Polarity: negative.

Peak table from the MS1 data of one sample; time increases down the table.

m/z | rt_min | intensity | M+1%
219.831 | 0.12 | 1.0e1 | -
478.676 | 0.12 | 5.1e0 | -
360.711 | 0.15 | 8.2e0 | -
145.897 | 0.17 | 1.0e1 | -
414.718 | 0.17 | 4.1e0 | -
217.828 | 0.19 | 1.1e1 | -
364.729 | 0.19 | 1.0e1 | -
533.734 | 0.20 | 8.1e0 | -
192.895 | 0.25 | 5.1e0 | -
585.556 | 0.25 | 3.0e0 | -
190.890 | 0.27 | 1.4e1 | -
187.889 | 0.27 | 6.2e0 | -
543.716 | 0.27 | 6.1e0 | -
143.900 | 0.29 | 1.3e1 | -
146.935 | 0.29 | 9.1e0 | -
222.829 | 0.29 | 7.2e0 | -
219.827 | 0.29 | 7.0e0 | -
216.831 | 0.31 | 1.5e1 | -
145.901 | 0.34 | 1.2e1 | -
310.786 | 0.36 | 1.5e1 | -
218.830 | 0.37 | 1.3e1 | -
344.862 | 0.37 | 1.1e1 | -
688.576 | 0.37 | 5.1e0 | -
188.888 | 0.39 | 1.1e1 | -
363.724 | 0.39 | 9.1e0 | -
217.834 | 0.39 | 9.1e0 | -
140.903 | 0.41 | 1.5e1 | -
562.624 | 0.41 | 4.1e0 | -
137.008 | 0.42 | 1.7e1 | -
274.861 | 0.42 | 8.8e0 | -
188.895 | 0.42 | 7.1e0 | -
115.924 | 0.42 | 6.4e0 | -
554.616 | 0.44 | 4.3e0 | -
103.924 | 0.46 | 5.1e0 | -
556.661 | 0.48 | 6.1e0 | -
592.682 | 0.48 | 5.1e0 | -
711.519 | 0.49 | 4.1e0 | -
649.620 | 0.51 | 4.1e0 | -
190.926 | 0.53 | 6.1e0 | -
220.832 | 0.54 | 1.5e1 | -
